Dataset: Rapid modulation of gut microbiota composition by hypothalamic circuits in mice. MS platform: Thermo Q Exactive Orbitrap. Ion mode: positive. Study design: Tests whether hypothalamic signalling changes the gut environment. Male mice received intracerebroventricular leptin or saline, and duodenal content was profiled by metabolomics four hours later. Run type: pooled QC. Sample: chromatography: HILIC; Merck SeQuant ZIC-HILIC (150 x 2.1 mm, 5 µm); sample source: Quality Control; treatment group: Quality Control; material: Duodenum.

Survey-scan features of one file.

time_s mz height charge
92 79.0412 1.7e6 -
92 344.2611 1.7e6 -
92 149.0742 1.3e6 -
92 328.2225 1.2e6 1
92 372.2487 9.7e5 -
92 372.2924 8.9e5 -
92 80.0493 8.5e5 -
92 344.2275 5.9e5 -
92 231.1336 4.6e5 -
92 243.1699 4.5e5 -
92 115.0500 4.4e5 -
92 316.1861 3.3e5 -
92 390.2051 2.3e5 -
92 112.0757 1.9e5 -
92 204.1230 1.4e5 -
92 92.0019 9.9e4 -
92 106.0525 8.8e4 -
95 314.2069 1.5e6 -
95 217.1181 7.8e5 -
95 443.2860 7.2e5 -
95 358.2330 6.8e5 1
95 401.2383 6.3e5 -
95 325.2118 5.9e5 -
95 362.1738 5.3e5 -
95 344.2175 4.5e5 -
95 441.3068 4.5e5 -
95 376.2227 3.7e5 -
95 207.0597 3.3e5 -
95 169.0970 2.3e5 -
95 517.3024 6.9e4 -
95 267.1715 6.6e4 -
95 95.0563 4.2e4 -
98 246.1520 8.3e5 1
98 302.1707 7.8e5 -
98 388.2536 4.6e5 -
98 406.2329 3.9e5 -
98 401.1848 3.2e5 -
98 755.5592 3.1e5 -
98 152.1069 2.3e5 -
98 802.6760 1.4e5 1
98 170.1174 1.4e5 -
101 340.0845 1.6e6 -
101 427.2911 1.2e6 -
101 357.1110 1.2e6 -
101 187.1077 1.2e6 -
101 139.0502 1.0e6 -
101 404.2274 8.3e5 -
101 323.0579 7.2e5 -
101 718.5805 6.6e5 -
101 193.1587 5.9e5 -
101 256.1024 4.9e5 -
101 230.1650 2.9e5 -
101 202.1073 2.8e5 -
101 164.0930 2.5e5 -
101 400.2437 2.3e5 -
101 445.2650 2.0e5 -
101 198.1124 1.8e5 -
101 229.1545 1.5e5 -
101 455.2860 1.5e5 -
101 135.1167 1.2e5 -
101 387.2230 1.0e5 -
101 232.1368 8.8e4 -
105 542.3545 1.5e6 -
105 417.2161 1.4e6 -
105 227.1752 7.1e5 -
105 472.2762 6.1e5 -
105 484.3630 4.1e5 1
105 479.2497 3.2e5 -
105 373.2216 2.5e5 -
105 348.1582 2.4e5 -
105 103.9552 4.3e4 -
108 346.1968 1.5e6 -
108 261.1443 1.3e6 -
108 533.3254 1.2e6 1
108 178.0896 6.3e5 -
108 83.0578 4.6e5 -
108 432.2799 3.5e5 -
108 290.1165 2.5e5 -
108 328.1861 1.7e5 -
108 483.3170 1.3e5 -
108 314.1705 7.6e4 -
111 376.1533 1.2e6 -
111 481.3270 1.2e6 1
111 262.1647 1.1e6 -
111 154.0498 8.1e5 -
111 245.1494 4.8e5 -
111 464.3002 4.2e5 -
111 227.1388 2.9e5 -
111 326.2070 2.0e5 -
111 516.2991 1.7e5 -
111 316.1321 1.6e5 -
111 416.2107 1.3e5 -
111 102.0550 1.1e5 -
111 243.1338 1.1e5 -
111 178.1226 7.6e4 -
111 356.2174 6.9e4 -
114 190.0896 9.5e5 -
114 208.0638 7.2e5 -
114 114.0550 7.1e5 -
114 316.1864 7.1e5 -
114 376.2228 6.6e5 -
114 176.0376 5.5e5 -
114 247.1286 4.1e5 -
114 390.2352 4.0e5 -
114 295.0778 3.9e5 -
114 154.0618 3.3e5 -
114 358.1967 3.0e5 -
114 415.2547 2.8e5 1
114 290.1417 2.8e5 -
114 130.0611 2.7e5 -
114 379.1527 2.7e5 -
114 277.1214 2.6e5 -
114 401.2391 2.4e5 -
114 473.2966 2.2e5 -
114 185.0921 2.2e5 -
114 390.1688 2.2e5 -
114 199.1077 2.1e5 -
114 127.0866 2.1e5 -
114 431.2316 2.0e5 -
114 184.0968 2.0e5 -
114 239.1640 1.9e5 -
114 141.1135 1.8e5 -
114 230.1021 1.8e5 -
114 224.0763 1.7e5 -
114 204.0690 1.6e5 -
114 459.2812 1.5e5 -
114 362.1372 1.5e5 -
114 123.1168 1.4e5 -
114 433.2110 1.4e5 -
114 463.2215 1.2e5 -
114 512.3429 1.0e5 -
114 272.1312 1.0e5 -
114 165.0909 9.2e4 -
114 284.1601 9.2e4 -
114 241.1180 7.7e4 -
114 139.1190 7.6e4 -
114 473.2252 6.7e4 -
114 532.2794 6.4e4 -
114 121.1013 6.0e4 -
114 119.0896 5.4e4 -
114 124.1001 5.0e4 -
114 140.0706 4.8e4 -
114 206.1388 4.4e4 -
118 314.2070 1.5e6 1
118 286.1758 8.9e5 -
118 176.0739 3.6e5 -
118 259.1650 2.6e5 -
118 360.2122 2.3e5 -
118 195.1743 2.1e5 -
118 177.1637 2.1e5 -
118 413.2391 2.0e5 -
118 340.2227 2.0e5 -
118 476.3063 1.9e5 -
118 444.2226 1.7e5 -
118 528.3383 1.6e5 -
118 470.2960 1.4e5 -
118 204.0867 1.2e5 -
118 486.2886 1.2e5 -
118 229.1182 9.0e4 -
118 419.1956 7.0e4 -
118 200.1281 6.4e4 -
118 515.2864 4.4e4 -
121 156.1019 1.3e6 -
121 417.2339 7.7e5 -
121 344.2176 4.2e5 -
121 173.1285 3.8e5 -
121 213.1232 2.3e5 -
121 155.1066 1.9e5 -
121 172.0967 1.8e5 -
121 504.2484 1.4e5 -
121 526.2689 1.3e5 -
121 555.3491 9.5e4 -
121 166.1226 9.4e4 -
121 502.2862 6.2e4 -
121 133.0760 4.9e4 -
124 151.0614 1.6e6 1
124 425.2390 8.8e5 1
124 844.6865 7.6e5 1
124 497.3582 6.3e5 -
124 298.0965 5.4e5 -
124 190.1073 4.3e5 -
124 185.1284 3.6e5 -
124 334.1426 3.5e5 -
124 480.3313 3.5e5 1
124 123.0854 3.0e5 -
124 472.2221 2.9e5 -
124 170.0811 2.1e5 -
124 155.1178 2.0e5 -
124 399.2235 1.9e5 -
124 320.1602 1.0e5 -
124 293.1492 1.0e5 -
124 842.6709 8.0e4 -
124 159.1127 7.9e4 -
124 224.1279 6.3e4 -
124 168.1019 6.1e4 -
124 385.1849 4.3e4 -
128 669.4141 9.8e5 1
128 551.2855 9.0e5 -
128 461.2714 8.5e5 -
128 183.1127 8.1e5 -
128 164.0738 7.3e5 -
128 332.1635 3.1e5 -
128 141.0038 3.0e5 -
128 540.4256 3.0e5 1
128 342.2018 2.9e5 -
128 441.2703 2.5e5 -
128 790.6394 2.4e5 1
128 818.6706 2.3e5 1
128 118.0498 2.3e5 -
128 568.4566 2.0e5 -
128 595.3806 1.9e5 -
128 466.3159 1.4e5 -
128 816.6553 1.3e5 -
128 300.1551 1.3e5 -
128 483.3431 1.1e5 -
128 261.1265 9.9e4 -
128 164.0375 9.6e4 -
128 510.3280 9.4e4 -
128 167.0736 8.8e4 -
128 832.6856 7.4e4 -
128 113.0709 7.0e4 -
131 291.1006 1.6e6 -
131 408.2927 1.6e6 1
131 884.5433 6.2e5 1
131 526.3232 5.5e5 -
131 139.1117 3.1e5 -
131 169.0971 2.6e5 -
131 389.1849 2.3e5 -
131 402.1689 2.2e5 -
131 364.1864 1.9e5 -
131 762.6080 1.9e5 -
131 650.3890 1.9e5 1
131 447.2599 1.7e5 -
131 520.3326 1.3e5 -
131 288.1440 1.3e5 -
131 158.0811 9.7e4 -
134 274.1394 1.7e6 1
134 734.5771 1.6e6 1
134 288.1550 7.7e4 -
134 97.0760 5.8e4 -
138 332.1811 5.2e5 1
138 141.1022 5.1e5 -
138 286.1758 4.4e5 -
138 320.1270 4.0e5 -
138 597.3061 3.8e5 1
138 329.1525 3.4e5 -
138 250.0932 3.2e5 -
138 443.2315 1.1e5 -
138 246.0970 9.9e4 -
138 361.1965 9.2e4 -
138 226.1184 7.6e4 -
138 148.0967 6.4e4 -
138 158.0965 6.4e4 -
138 269.1493 6.3e4 -
138 542.3182 4.4e4 -
141 413.2754 1.6e6 1
141 100.0756 1.6e6 1
141 217.1181 9.4e5 -
141 836.5427 7.8e5 1
141 496.3121 7.4e5 1
141 435.1905 6.2e5 -
141 340.2302 4.8e5 -
141 175.1481 2.7e5 -
141 261.1442 2.6e5 -
141 277.0850 2.2e5 -
141 282.1192 1.7e5 -
141 127.1117 1.4e5 -
141 126.0913 1.0e5 -
141 145.0971 8.5e4 -
141 581.3649 7.4e4 -
141 200.0917 5.4e4 -
141 489.2356 4.7e4 -
141 442.2067 4.5e4 -
144 144.9821 1.9e6 -
144 357.2127 1.3e6 1
144 427.2546 1.0e6 1
144 258.1445 7.0e5 -
144 248.1139 5.4e5 -
144 162.0760 3.8e5 -
144 445.2652 3.7e5 1
144 358.1969 3.5e5 -
144 484.2759 2.6e5 -
144 482.3294 2.4e5 1
144 392.1911 2.2e5 -
144 366.1753 1.4e5 -
144 176.0916 1.4e5 -
144 812.5421 1.1e5 -
144 394.1965 1.1e5 -
144 429.2341 1.1e5 -
144 448.2535 1.0e5 -
144 234.0793 1.0e5 -
144 374.1627 9.7e4 -
144 457.2651 9.5e4 -
144 514.3222 9.0e4 -
144 144.0655 7.9e4 -
144 583.2909 6.8e4 -
144 385.2723 6.3e4 -
144 834.5256 4.8e4 -
144 125.0710 4.7e4 -
148 399.2597 1.2e6 1
148 359.1918 1.0e6 -
148 74.0965 9.1e5 -
148 180.0878 6.4e5 -
148 486.2917 3.9e5 -
148 376.2184 2.9e5 -
148 405.1684 2.4e5 -
148 544.3128 2.1e5 -
148 480.2773 1.6e5 1
148 418.2254 1.4e5 -
148 287.1597 1.2e5 -
148 383.2286 7.9e4 -
148 564.3581 6.5e4 -
148 463.2219 6.0e4 -
148 559.3772 5.2e4 -
148 264.1437 4.0e4 -
151 256.1289 9.7e5 -
151 161.0920 3.1e5 -
151 185.0919 2.8e5 -
151 434.2377 2.4e5 -
151 223.1690 1.5e5 -
151 388.1529 1.5e5 -
151 304.1322 1.3e5 -
151 557.3611 1.1e5 -
151 327.1657 1.0e5 -
151 450.2693 9.9e4 -
151 276.1437 9.8e4 -
151 143.0816 6.3e4 -
151 166.0805 4.5e4 -
151 235.1691 4.3e4 -
154 114.0662 1.7e6 -
154 529.2939 9.2e5 1
154 147.0763 5.3e5 -
154 484.3126 5.2e5 1
154 272.1601 4.2e5 1
154 524.3438 4.0e5 -
154 72.0808 3.5e5 -
154 88.0757 3.4e5 -
154 431.2494 2.6e5 -
154 129.0657 2.4e5 -
154 790.5579 2.3e5 1
154 540.3382 2.1e5 1
154 202.1073 1.8e5 -
154 387.2232 1.2e5 -
154 626.3877 1.1e5 -
154 385.2076 9.1e4 -
154 770.5687 9.0e4 -
154 573.3561 8.5e4 -
154 461.2596 8.1e4 -
154 512.2679 7.8e4 -
154 337.2725 7.6e4 -
154 520.5083 6.2e4 -
154 235.0745 5.6e4 -
154 115.0865 5.5e4 -
154 326.2070 5.3e4 -
154 443.2496 5.0e4 -
154 472.2758 4.7e4 -
158 189.0869 9.8e5 -
158 371.2284 9.6e5 1
158 276.1009 7.3e5 -
158 512.3074 6.4e5 -
158 292.1209 5.8e5 -
158 321.1111 5.6e5 -
158 344.2175 5.0e5 -
158 788.5429 4.2e5 1
158 420.2451 3.6e5 -
158 769.4811 3.4e5 -
158 105.0423 3.4e5 -
158 442.2650 2.8e5 1
158 146.0270 2.7e5 -
158 226.1435 2.4e5 -
158 411.2598 2.4e5 -
158 303.1546 2.3e5 -
158 284.1601 2.3e5 -
158 375.1689 2.1e5 -
158 114.0549 1.9e5 -
158 505.2324 1.8e5 -
158 318.1653 1.8e5 -
158 118.0684 1.7e5 -
158 340.2590 1.7e5 -
158 742.5380 1.3e5 1
158 168.0654 1.3e5 -
158 315.1367 1.3e5 -
158 344.1813 1.2e5 -
158 348.1471 1.2e5 -
158 666.3838 1.2e5 1
158 534.3085 1.2e5 -
158 364.1528 1.1e5 -
158 255.1336 1.0e5 -
158 443.2855 8.2e4 -
158 133.1052 7.8e4 -
158 744.5521 7.5e4 -
158 130.0611 7.3e4 -
158 425.2752 5.8e4 -
158 387.2015 5.5e4 -
158 417.1800 4.9e4 -
158 301.1949 4.4e4 -
158 142.0863 4.0e4 -
161 150.0773 1.4e5 -
161 139.0501 1.3e5 -
161 628.4047 7.6e4 1
